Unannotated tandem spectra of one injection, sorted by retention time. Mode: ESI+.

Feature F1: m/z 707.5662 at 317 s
small [<5%]	524.518 524.501 524.483 690.444 690.405 647.236 622.348
medium [5-20%]	648.489 648.513
large [>20%]	707.569

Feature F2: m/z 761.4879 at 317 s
small [<5%]	184.072 723.547 163.113 203.138 179.108
large [>20%]	219.173 761.483 688.394 632.336 744.461

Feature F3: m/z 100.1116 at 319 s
small [<5%]	53.042
large [>20%]	55.057 100.114 83.087

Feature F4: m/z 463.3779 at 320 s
small [<5%]	59.063
medium [5-20%]	428.369 427.362 177.090 445.409 385.342 342.015 446.361
large [>20%]	463.382 445.364

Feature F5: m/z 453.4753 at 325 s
small [<5%]	366.210 417.385
medium [5-20%]	417.364 352.355 333.142
large [>20%]	435.380 187.038 453.479 88.113 102.130

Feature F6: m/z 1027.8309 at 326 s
small [<5%]	233.174 175.133 291.218 407.297 117.092 523.385 826.542
large [>20%]	1027.831 715.518 1010.809

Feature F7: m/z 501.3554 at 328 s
small [<5%]	101.060 413.249 441.339 88.109 111.087 441.275
medium [5-20%]	402.311 326.307 325.311
large [>20%]	501.357

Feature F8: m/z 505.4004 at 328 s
small [<5%]	149.034 447.389 429.356 445.361
large [>20%]	505.406 59.062

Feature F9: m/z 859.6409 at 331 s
small [<5%]	777.509 799.495 283.027 625.524
large [>20%]	413.266 469.328

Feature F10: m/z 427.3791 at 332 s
medium [5-20%]	297.237 315.261 121.098 203.126 343.190 410.342 323.029
large [>20%]	185.116 427.374 139.112

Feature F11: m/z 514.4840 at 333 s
small [<5%]	454.350
medium [5-20%]	413.255 100.110 328.201 119.083 415.213 473.357 413.273
large [>20%]	514.482 88.112

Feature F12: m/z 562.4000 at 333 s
small [<5%]	102.126
medium [5-20%]	433.317 333.296
large [>20%]	562.405 88.112

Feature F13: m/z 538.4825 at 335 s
small [<5%]	59.066 451.284 451.371 100.113
medium [5-20%]	521.298
large [>20%]	538.476 88.113 536.765

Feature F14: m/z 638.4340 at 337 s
small [<5%]	335.180 453.122 279.111 223.051 271.208
medium [5-20%]	509.187 565.247
large [>20%]	638.436 621.310 88.113

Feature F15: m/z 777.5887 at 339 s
small [<5%]	593.455 572.479 719.551 743.471 319.188
medium [5-20%]	594.458 718.451 752.523
large [>20%]	777.583 184.073

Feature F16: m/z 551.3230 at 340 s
small [<5%]	491.260 519.416 446.361
medium [5-20%]	327.080
large [>20%]	551.330 439.204 495.266 383.143

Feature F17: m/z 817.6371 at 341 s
small [<5%]	217.159 759.573 576.268 744.456 759.545
medium [5-20%]	184.073 219.174
large [>20%]	730.539

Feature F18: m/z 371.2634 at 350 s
small [<5%]	111.044 268.266 354.373 222.019
medium [5-20%]	264.264 129.053 341.726
large [>20%]	371.267 162.947 362.256

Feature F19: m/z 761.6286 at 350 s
large [>20%]	703.575 184.073

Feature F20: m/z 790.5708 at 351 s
large [>20%]	184.073 703.575 731.463 607.469 781.556 782.565 756.553 780.556 757.558 783.570

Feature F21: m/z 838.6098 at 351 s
medium [5-20%]	184.073
large [>20%]	780.554 838.606

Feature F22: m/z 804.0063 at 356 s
large [>20%]	745.561 745.479 621.486 184.073 783.572 782.570 413.266 744.466 620.471 784.585

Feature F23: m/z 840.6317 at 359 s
small [<5%]	781.481 657.485
large [>20%]	782.571 184.073

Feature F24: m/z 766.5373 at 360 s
small [<5%]	184.073 561.488 146.981 625.515
medium [5-20%]	707.462 583.469
large [>20%]	766.542

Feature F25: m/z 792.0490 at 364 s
large [>20%]	733.555 792.044 754.536 755.541 369.349 184.073 370.355 759.565 759.582 405.391

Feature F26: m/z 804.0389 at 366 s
small [<5%]	745.471 185.078 758.545
large [>20%]	783.571 782.568 784.577 184.072

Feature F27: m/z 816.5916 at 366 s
small [<5%]	804.560 757.470 185.078
medium [5-20%]	809.582
large [>20%]	816.588 807.575 808.578 758.567 806.569 184.073

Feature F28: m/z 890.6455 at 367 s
small [<5%]	759.564 630.554 873.576
medium [5-20%]	184.073 806.569 613.548
large [>20%]	807.573 832.586 890.642

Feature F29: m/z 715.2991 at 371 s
small [<5%]	184.096
large [>20%]	574.486 184.074 574.517

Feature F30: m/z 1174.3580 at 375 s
medium [5-20%]	784.575
large [>20%]	758.575 782.571 1174.348 808.584 783.570 781.548 780.548 184.074 759.572

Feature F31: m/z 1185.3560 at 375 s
medium [5-20%]	783.570
large [>20%]	1185.345 780.545 830.566 758.567 782.571 805.552 804.547 808.581 804.575

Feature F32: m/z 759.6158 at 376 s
small [<5%]	497.344 86.098 184.856 496.340 576.507
medium [5-20%]	757.151 125.000 184.962
large [>20%]	184.073 185.075

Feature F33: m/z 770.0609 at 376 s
medium [5-20%]	184.073 579.538 721.478 597.485 722.481 581.539
large [>20%]	580.538 758.569 759.573 770.060

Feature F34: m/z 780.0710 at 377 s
small [<5%]	185.075
medium [5-20%]	721.473 597.484 575.498
large [>20%]	758.569 759.571 184.072 760.574

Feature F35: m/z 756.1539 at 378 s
large [>20%]	184.074

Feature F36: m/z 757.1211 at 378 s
medium [5-20%]	502.304 185.074
large [>20%]	184.072

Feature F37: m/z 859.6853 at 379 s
small [<5%]	759.572 760.576
medium [5-20%]	185.076
large [>20%]	758.567 184.073

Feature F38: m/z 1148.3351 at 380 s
small [<5%]	597.491 759.580 784.594 781.576
medium [5-20%]	184.074 721.473
large [>20%]	780.552 758.570 1148.339

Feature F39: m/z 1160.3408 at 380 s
small [<5%]	808.585 721.461 721.481
medium [5-20%]	184.071
large [>20%]	1160.333 780.552 758.570 781.547 804.555 782.563

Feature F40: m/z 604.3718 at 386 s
small [<5%]	179.000 247.063 471.221 553.308 389.145
medium [5-20%]	569.336 604.367 587.341
large [>20%]	427.252

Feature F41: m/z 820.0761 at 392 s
medium [5-20%]	820.087 647.500 648.503 772.502 807.560
large [>20%]	184.072 808.578 809.588 636.504 760.507

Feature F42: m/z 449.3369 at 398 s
small [<5%]	350.337
large [>20%]	449.340 59.063

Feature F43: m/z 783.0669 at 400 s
small [<5%]	760.586 578.519
medium [5-20%]	783.064 724.492 577.516 600.505 146.981
large [>20%]	184.073 723.493 599.502

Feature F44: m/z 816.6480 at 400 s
small [<5%]	550.328 506.359 756.545 504.346 478.328
medium [5-20%]	633.521 611.539
large [>20%]	758.568 757.514 184.073

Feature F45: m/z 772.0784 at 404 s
small [<5%]	504.338
medium [5-20%]	723.491 724.494 599.496 185.076 600.504
large [>20%]	184.072 760.583 761.587 772.075

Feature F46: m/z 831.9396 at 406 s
small [<5%]	185.076 773.495
large [>20%]	811.603 810.598 812.607 184.073

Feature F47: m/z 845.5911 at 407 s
small [<5%]	762.590 797.493 761.579
medium [5-20%]	184.072 845.584 786.604 758.567 833.588
large [>20%]	787.602 834.600

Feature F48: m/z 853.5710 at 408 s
medium [5-20%]	837.076 832.573 506.360 184.072 794.480 284.270 226.076
large [>20%]	853.570 795.613 795.573

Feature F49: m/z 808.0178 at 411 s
medium [5-20%]	185.077
large [>20%]	787.605 786.598 788.607 184.073

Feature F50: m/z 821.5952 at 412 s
small [<5%]	812.613 526.328 809.581 814.614
medium [5-20%]	773.514 649.508 811.604 808.588
large [>20%]	810.601 184.072

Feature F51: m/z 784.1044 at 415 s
small [<5%]	759.568 782.562 125.001 780.569
medium [5-20%]	185.076
large [>20%]	184.073

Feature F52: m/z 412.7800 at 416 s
small [<5%]	125.001 181.026 86.097
medium [5-20%]	323.227
large [>20%]	319.195 412.777

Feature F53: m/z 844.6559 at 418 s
medium [5-20%]	184.073
large [>20%]	786.600 844.652

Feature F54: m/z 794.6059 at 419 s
medium [5-20%]	184.073
large [>20%]	794.596 653.550

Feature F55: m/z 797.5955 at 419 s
small [<5%]	656.558 779.639 738.511
medium [5-20%]	749.506 625.516
large [>20%]	184.073 786.601

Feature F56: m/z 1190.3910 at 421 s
small [<5%]	184.075 1117.668 832.579
medium [5-20%]	787.609 810.600 809.583 749.508
large [>20%]	1190.377 808.583 786.599

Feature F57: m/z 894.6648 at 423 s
small [<5%]	811.603 809.580
medium [5-20%]	184.073
large [>20%]	836.616 894.666

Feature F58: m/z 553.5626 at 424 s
small [<5%]	270.280
medium [5-20%]	283.283 282.280 252.269 253.272 505.518
large [>20%]	535.527 265.272 264.269 517.518

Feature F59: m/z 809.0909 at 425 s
medium [5-20%]	626.514 786.605 788.619 146.981 750.509
large [>20%]	749.507 625.516 184.072 603.536 787.603

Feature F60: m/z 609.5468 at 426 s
small [<5%]	339.292 573.492 264.239
large [>20%]	574.488 338.278 312.262 311.259 337.274 592.500

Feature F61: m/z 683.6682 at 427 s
medium [5-20%]	386.279 362.277 132.138 361.275 385.273 311.239
large [>20%]	337.276 338.278 666.514 648.509

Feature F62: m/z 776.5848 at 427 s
small [<5%]	184.073 758.546 307.301 294.316
medium [5-20%]	508.281
large [>20%]	385.275 392.294 635.541

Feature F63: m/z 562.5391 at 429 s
small [<5%]	363.315 133.084 201.092 89.061 545.458 177.112
medium [5-20%]	527.443
large [>20%]	562.541 517.461 195.122

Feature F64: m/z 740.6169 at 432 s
small [<5%]	599.506 681.505 369.358 599.544 350.344 363.295 343.193
medium [5-20%]	100.113 680.462
large [>20%]	740.621

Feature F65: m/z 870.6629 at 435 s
small [<5%]	785.583
medium [5-20%]	184.073
large [>20%]	812.616 870.668

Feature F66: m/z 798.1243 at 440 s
medium [5-20%]	789.614 725.510 751.521 790.621 785.660
large [>20%]	784.582 785.584 184.073 788.615 762.602

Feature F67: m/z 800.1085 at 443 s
small [<5%]	605.545 504.343
medium [5-20%]	751.524 752.532 627.536 628.534
large [>20%]	788.613 789.622 184.073 800.108

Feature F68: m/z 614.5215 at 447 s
small [<5%]	579.375 563.351 281.018 596.544 551.304 549.336 532.336
medium [5-20%]	100.113 550.559
large [>20%]	614.528

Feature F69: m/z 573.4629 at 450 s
small [<5%]	205.083 299.258 300.260 313.276 314.274 556.408 328.292
medium [5-20%]	538.489
large [>20%]	573.464 59.062

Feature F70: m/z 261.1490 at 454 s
medium [5-20%]	178.066 143.051 159.029
large [>20%]	98.975 200.065 141.003 141.038 201.087

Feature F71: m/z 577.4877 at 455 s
small [<5%]	517.458 560.387 413.267 445.369 277.214 263.240 560.242 448.265
large [>20%]	577.495

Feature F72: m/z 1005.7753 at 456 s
large [>20%]	615.495 1005.776 413.268

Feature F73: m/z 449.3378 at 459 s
small [<5%]	410.306
medium [5-20%]	419.310
large [>20%]	449.336 59.063

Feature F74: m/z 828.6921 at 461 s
medium [5-20%]	648.645 769.499 769.468 761.609 810.676
large [>20%]	666.642 821.652 184.072 648.617 768.524

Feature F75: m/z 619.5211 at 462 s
small [<5%]	341.317 367.315
medium [5-20%]	527.487 337.270 339.290 545.487
large [>20%]	601.520

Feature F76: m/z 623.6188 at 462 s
medium [5-20%]	565.567 59.067
large [>20%]	623.618

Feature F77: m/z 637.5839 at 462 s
medium [5-20%]	620.530 340.292 338.279 337.274 339.291
large [>20%]	602.522

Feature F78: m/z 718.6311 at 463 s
small [<5%]	320.186
medium [5-20%]	185.074 577.575 611.236 185.086 369.366 577.532
large [>20%]	184.072 100.111 658.471

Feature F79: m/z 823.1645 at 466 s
medium [5-20%]	751.580 184.071 626.585 652.605
large [>20%]	810.653 809.651 823.157 777.595 776.596 750.579

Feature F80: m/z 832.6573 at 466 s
small [<5%]	774.641 670.636 803.119 630.617 612.601 184.072 627.534
medium [5-20%]	773.509 649.514
large [>20%]	832.658

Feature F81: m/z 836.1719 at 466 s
small [<5%]	612.606 184.071
medium [5-20%]	836.170 653.606
large [>20%]	776.596 652.602 777.593

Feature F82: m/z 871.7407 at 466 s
medium [5-20%]	871.742 184.073
large [>20%]	813.686

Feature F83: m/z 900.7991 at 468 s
small [<5%]	842.658
medium [5-20%]	184.072
large [>20%]	813.687

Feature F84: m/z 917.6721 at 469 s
small [<5%]	822.477 832.637 836.681 832.580
medium [5-20%]	776.594 832.672 652.602
large [>20%]	917.667 835.666

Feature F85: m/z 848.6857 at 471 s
medium [5-20%]	184.073
large [>20%]	790.632

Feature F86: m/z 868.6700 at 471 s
small [<5%]	612.613 648.634 264.267
medium [5-20%]	630.617 184.072 810.685 59.063
large [>20%]	810.600 792.670

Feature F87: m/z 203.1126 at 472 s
small [<5%]	60.050
medium [5-20%]	101.952 102.089 143.024 133.102
large [>20%]	82.998 143.054 101.009 168.107

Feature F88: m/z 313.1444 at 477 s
small [<5%]	57.071 109.103 65.039 65.046
medium [5-20%]	205.084 296.195 239.065
large [>20%]	149.024 91.055 313.146

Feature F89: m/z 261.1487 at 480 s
medium [5-20%]	159.033 59.064
large [>20%]	98.977 201.066 99.979 141.038 141.051 201.027 160.008 135.119

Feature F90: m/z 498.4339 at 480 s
small [<5%]	429.369 70.067 496.881 344.942 205.121 413.280
medium [5-20%]	481.378 372.974
large [>20%]	498.432 165.092

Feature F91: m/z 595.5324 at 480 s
medium [5-20%]	369.349 339.299 59.064 264.263 237.240
large [>20%]	577.518 370.354 577.574 313.274 578.471

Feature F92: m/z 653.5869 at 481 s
medium [5-20%]	57.074 618.532 300.279 286.278
large [>20%]	635.619 576.504 643.502 59.065 643.561 618.611

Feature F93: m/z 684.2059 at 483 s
small [<5%]	281.051 207.032 266.999 400.985 147.066
medium [5-20%]	355.070 221.085
large [>20%]	684.204 429.090 341.019

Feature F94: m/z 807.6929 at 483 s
small [<5%]	624.628 184.071 791.627 618.629 805.112 643.529 624.573 804.977
medium [5-20%]	748.622
large [>20%]	807.691

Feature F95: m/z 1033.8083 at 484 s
small [<5%]	642.580
large [>20%]	643.529 1033.810 413.268

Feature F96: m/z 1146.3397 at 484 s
medium [5-20%]	823.665 355.071 371.100 429.090 835.668 445.123 1111.314 281.053 1111.278
large [>20%]	1146.334

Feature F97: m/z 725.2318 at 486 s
small [<5%]	666.498 643.567 88.114
medium [5-20%]	335.125 643.529 665.450 59.063 413.268 357.203
large [>20%]	725.234

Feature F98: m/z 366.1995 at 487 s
small [<5%]	283.180 349.300 223.100 223.108 223.150
medium [5-20%]	201.044
large [>20%]	279.093 88.113

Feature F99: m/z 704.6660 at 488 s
small [<5%]	335.217 687.561 669.568 314.333
medium [5-20%]	59.062 184.073 369.354 370.357 644.511
large [>20%]	704.666

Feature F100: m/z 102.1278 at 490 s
small [<5%]	58.068 74.098 57.073
large [>20%]	102.129 60.048 60.084

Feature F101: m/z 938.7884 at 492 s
medium [5-20%]	419.351 853.657 149.024 778.606 279.157 261.152
large [>20%]	391.285 548.503 475.412 837.681

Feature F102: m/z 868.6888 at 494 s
small [<5%]	838.667 837.678
medium [5-20%]	810.602 184.073
large [>20%]	868.679

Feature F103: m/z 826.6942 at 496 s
small [<5%]	816.702 436.341
medium [5-20%]	654.617
large [>20%]	815.700 778.609 184.073

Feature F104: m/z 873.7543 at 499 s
small [<5%]	786.603 797.693
medium [5-20%]	184.073
large [>20%]	815.700 873.753

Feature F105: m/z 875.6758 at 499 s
medium [5-20%]	788.609 845.662 184.072 816.714 837.694 778.604 837.659 844.655
large [>20%]	875.676 817.706

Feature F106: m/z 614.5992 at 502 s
medium [5-20%]	327.289 597.546
large [>20%]	579.535 341.305 313.274

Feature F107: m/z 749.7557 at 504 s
medium [5-20%]	650.632 265.270 264.269 630.608 649.640 608.599
large [>20%]	749.749 102.127 632.628 631.617

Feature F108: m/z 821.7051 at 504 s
small [<5%]	762.582 184.072 778.571 638.594 763.600 761.434 431.242
medium [5-20%]	762.632 638.646
large [>20%]	821.705

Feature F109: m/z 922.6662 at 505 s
small [<5%]	654.617 864.703 840.686 835.601
medium [5-20%]	778.605
large [>20%]	922.657 837.681

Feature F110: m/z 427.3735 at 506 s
medium [5-20%]	264.276 139.106 323.020 340.178 165.093 184.069
large [>20%]	418.322 185.118 162.946 88.115

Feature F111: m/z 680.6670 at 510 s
small [<5%]	551.351 439.206 662.658 369.351 59.063
medium [5-20%]	495.266 551.326
large [>20%]	663.451 680.667 607.392

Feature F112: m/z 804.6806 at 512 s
small [<5%]	100.112 744.535 301.139 369.352
medium [5-20%]	621.486 745.478 184.075
large [>20%]	804.683 414.269 413.266

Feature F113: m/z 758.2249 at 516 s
small [<5%]	415.036 221.083 184.073 147.065
medium [5-20%]	281.050 503.106 429.087 341.018 355.069
large [>20%]	758.221

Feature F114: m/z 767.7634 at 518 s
small [<5%]	689.597 632.634 659.586 282.280
medium [5-20%]	132.139
large [>20%]	668.656 767.760 650.645

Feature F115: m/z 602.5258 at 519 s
small [<5%]	440.379 102.128
medium [5-20%]	212.114 264.268 515.268 212.144 177.116 525.206
large [>20%]	88.113 417.266

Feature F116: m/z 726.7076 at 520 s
small [<5%]	650.637 667.476
medium [5-20%]	357.203 668.663 358.210 370.356 709.514 709.593
large [>20%]	88.113 59.063

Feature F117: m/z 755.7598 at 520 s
small [<5%]	611.888 454.351 482.395 668.699 580.546 642.631
medium [5-20%]	668.658 88.112 650.644
large [>20%]	755.762

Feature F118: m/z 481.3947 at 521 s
small [<5%]	132.141 90.118 257.000 281.035 446.368 102.124
medium [5-20%]	479.754
large [>20%]	481.400 88.112 89.115

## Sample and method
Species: Rattus norvegicus
Sample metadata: material: plasma; sex: Female; strain: high responder to training (HRT); method: RP LC-QTOF; treatment: untrained control; time: 106 week of age
Study: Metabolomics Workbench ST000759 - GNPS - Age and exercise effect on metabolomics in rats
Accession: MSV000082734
